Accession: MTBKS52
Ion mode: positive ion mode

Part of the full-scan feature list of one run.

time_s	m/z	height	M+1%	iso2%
841	140.954	1.2e1	-	-
841	247.882	4.1e0	-	-
841	487.373	1.1e1	-	-
841	125.969	9.1e0	-	-
842	158.965	2.1e1	-	-
842	112.964	9.1e0	-	-
842	729.552	4.1e0	-	-
843	578.571	6.1e0	-	-
843	716.561	5.1e0	-	-
844	101.010	1.0e1	-	-
844	487.355	8.6e0	-	-
844	115.965	2.5e1	-	-
844	658.525	1.5e1	-	-
844	102.134	1.2e1	-	-
845	186.982	4.3e1	-	-
845	113.964	1.7e1	-	-
845	145.959	2.5e1	-	-
845	142.992	2.0e1	-	-
845	443.337	1.1e1	-	-
845	445.141	6.1e0	-	-
845	308.898	5.1e0	-	-
846	182.967	3.9e1	-	-
846	141.984	3.3e1	-	-
846	128.953	9.1e0	-	-
846	185.997	4.9e0	-	-
846	614.479	1.5e1	-	-
846	352.331	1.2e1	-	-
847	158.962	2.2e1	-	-
847	648.646	5.1e0	-	-
847	101.072	2.4e1	-	-
847	449.228	6.1e0	-	-
848	422.389	1.3e1	-	-
848	125.969	6.7e0	-	-
848	505.258	3.1e1	-	-
848	271.094	2.0e1	-	-
849	145.955	2.4e1	-	-
849	443.345	1.4e1	-	-
849	154.965	1.0e1	-	-
849	634.617	5.1e0	-	-
850	154.975	1.2e1	-	-
850	178.990	7.1e0	-	-
850	507.253	5.1e0	-	-
850	223.996	2.9e1	-	-
850	245.878	2.0e1	-	-
851	338.340	1.4e1	-	-
851	258.911	8.1e0	-	-
852	101.508	1.3e1	-	-
852	378.359	1.2e1	-	-
852	293.895	8.1e0	-	-
852	102.505	5.1e0	-	-
852	466.274	3.9e1	-	-
852	270.101	3.4e1	-	-
852	114.013	1.1e1	-	-
853	101.007	1.2e1	-	-
853	526.547	6.1e0	-	-
853	102.129	1.2e1	-	-
853	111.930	4.1e0	-	-
854	141.958	1.9e1	-	-
854	165.990	1.9e1	-	-
854	417.241	1.0e1	-	-
854	140.469	7.1e0	-	-
854	338.348	7.1e0	-	-
854	564.499	6.1e0	-	-
855	639.146	2.3e1	-	-
855	110.021	2.2e1	-	-
855	492.451	8.1e0	-	-
855	466.270	3.7e1	-	-
855	223.988	2.5e1	-	-
855	100.016	1.4e1	-	-
856	505.249	3.6e1	-	-
856	241.893	2.2e1	-	-
856	125.968	1.2e1	-	-
856	659.525	7.1e0	-	-
856	100.958	8.1e0	-	-
856	506.498	5.7e0	-	-
856	637.643	5.1e0	-	-
857	145.952	2.1e1	-	-
857	158.967	1.7e1	-	-
857	153.954	6.1e0	-	-
857	245.884	3.0e1	-	-
857	685.105	8.1e0	-	-
858	302.983	1.8e1	-	-
858	536.211	7.1e0	-	-
858	149.018	5.1e0	-	-
858	182.965	4.2e1	-	-
858	284.908	2.2e1	-	-
859	186.980	4.2e1	-	-
859	539.193	4.1e1	30	-
859	115.968	2.1e1	-	-
859	110.019	1.5e1	-	-
859	494.833	6.1e0	-	-
859	466.402	1.6e1	-	-
859	101.506	1.3e1	-	-
859	167.990	4.1e0	-	-
860	311.263	3.7e1	-	-
860	101.006	8.2e0	-	-
860	146.980	5.1e0	-	-
861	140.996	4.3e1	-	-
861	241.890	2.5e1	-	-
861	142.990	2.2e1	-	-
861	531.393	1.1e1	-	-
861	102.133	9.7e0	-	-
861	258.906	8.1e0	-	-
861	453.787	6.1e0	-	-
862	544.203	6.1e0	-	-
862	101.073	2.2e1	-	-
863	505.262	3.2e1	-	-
863	422.389	2.0e1	-	-
863	250.865	7.1e0	-	-
863	182.194	5.1e0	-	-
863	526.440	1.6e1	-	-
863	524.523	8.1e0	-	-
863	285.914	6.1e0	-	-
864	144.989	2.0e1	-	-
864	138.980	1.4e1	-	-
865	507.276	2.4e1	43	-
865	158.965	1.8e1	-	-
865	406.290	7.1e0	-	-
865	541.193	3.5e1	-	-
865	185.989	9.1e0	-	-
865	160.982	7.8e0	-	-
865	550.539	7.1e0	-	-
865	421.359	6.7e0	-	-
865	576.543	5.1e0	-	-
865	114.077	5.1e0	-	-
866	182.965	4.1e1	-	-
866	467.271	2.9e1	-	-
866	494.801	4.1e0	-	-
867	141.987	4.0e1	-	-
867	112.961	8.1e0	-	-
867	271.089	1.4e1	-	-
868	146.984	8.1e0	-	-
869	543.213	1.3e1	-	-
869	600.538	9.1e0	-	-
869	291.892	1.0e1	-	-
870	443.338	1.1e1	-	-
870	149.021	8.1e0	-	-
870	466.271	3.6e1	-	-
870	448.258	2.9e1	-	-
870	112.965	6.5e0	-	-
870	391.803	6.0e0	-	-
871	539.187	3.6e1	-	-
871	117.970	9.1e0	-	-
871	137.970	9.1e0	-	-
871	620.608	1.1e1	-	-
871	378.368	8.1e0	-	-
871	178.986	5.1e0	-	-
872	596.634	4.1e0	-	-
872	110.019	1.8e1	-	-
872	506.455	1.4e1	-	-
872	101.506	1.2e1	-	-
872	532.485	1.1e1	-	-
872	564.527	7.1e0	-	-
873	507.264	2.3e1	-	-
873	314.279	2.0e1	-	-
873	165.988	1.5e1	-	-
873	145.958	3.0e1	-	-
873	284.917	2.5e1	-	-
873	540.184	9.1e0	-	-
873	111.415	4.1e0	-	-
874	113.962	9.1e0	-	-
874	536.196	7.1e0	-	-
875	125.970	7.1e0	-	-
875	702.513	7.1e0	-	-
875	674.659	6.1e0	-	-
875	466.281	3.0e1	-	-
875	256.920	1.4e1	-	-
876	223.992	2.8e1	-	-
876	115.966	2.5e1	-	-
876	117.959	1.4e1	-	-
876	604.567	1.2e1	-	-
876	257.271	9.1e0	-	-
876	182.201	7.1e0	-	-
876	153.966	5.6e0	-	-
876	533.481	4.1e0	-	-
877	145.961	2.7e1	-	-
877	138.976	1.4e1	-	-
877	270.098	2.8e1	-	-
877	241.883	2.3e1	-	-
878	142.990	2.2e1	-	-
878	144.983	1.4e1	-	-
878	113.968	1.3e1	-	-
878	100.958	1.0e1	-	-
878	469.472	5.1e0	-	-
878	540.523	1.4e1	-	-
878	574.565	9.1e0	-	-
878	616.587	6.1e0	-	-
879	149.032	7.1e0	-	-
879	486.318	6.2e0	-	-
879	187.990	6.1e0	-	-
879	141.983	3.8e1	-	-
879	466.264	3.3e1	-	-
879	506.466	1.1e1	-	-
879	290.611	1.0e1	-	-
879	562.528	6.1e0	-	-
879	616.573	6.1e0	-	-
880	290.615	1.3e1	-	-
880	480.471	1.0e1	-	-
880	531.401	8.1e0	-	-
880	654.321	2.2e1	-	-
